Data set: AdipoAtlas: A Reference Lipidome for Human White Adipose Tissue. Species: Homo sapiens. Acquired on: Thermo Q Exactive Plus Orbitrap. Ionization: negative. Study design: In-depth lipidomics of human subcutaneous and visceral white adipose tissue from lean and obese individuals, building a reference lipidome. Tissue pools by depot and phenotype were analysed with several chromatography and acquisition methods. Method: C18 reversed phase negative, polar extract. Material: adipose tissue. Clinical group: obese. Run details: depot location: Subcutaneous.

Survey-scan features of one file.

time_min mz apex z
0.95 1088.773 5.4e4 -
0.95 914.790 5.4e4 -
0.95 257.919 4.7e4 -
0.95 1112.738 4.4e4 -
0.95 764.771 4.3e4 -
0.95 154.996 4.1e4 -
0.96 568.840 7.1e5 1
0.96 230.900 5.2e5 -
0.96 172.941 4.2e5 -
0.96 157.872 3.6e5 -
0.96 323.909 2.8e5 -
0.96 121.944 2.6e5 -
0.96 286.861 2.5e5 -
0.96 158.959 2.0e5 -
0.96 391.897 1.8e5 -
0.96 255.922 1.6e5 -
0.96 300.884 1.6e5 -
0.96 139.007 1.5e5 -
0.96 558.811 1.4e5 -
0.96 628.796 1.3e5 -
0.96 560.808 1.3e5 -
0.96 1054.780 1.3e5 1
0.96 422.836 1.3e5 -
0.96 424.833 1.2e5 -
0.96 325.906 1.0e5 -
0.96 1122.767 1.0e5 1
0.96 166.964 9.1e4 -
0.96 448.943 8.7e4 -
0.96 243.062 8.5e4 -
0.96 846.802 8.4e4 -
0.96 368.872 8.3e4 -
0.96 879.797 8.0e4 -
0.96 393.893 8.0e4 -
0.96 196.910 7.5e4 -
0.96 910.774 7.5e4 -
0.96 529.868 6.5e4 -
0.96 762.773 6.2e4 -
0.96 1059.794 6.1e4 -
0.96 461.881 5.8e4 -
0.96 131.950 5.1e4 -
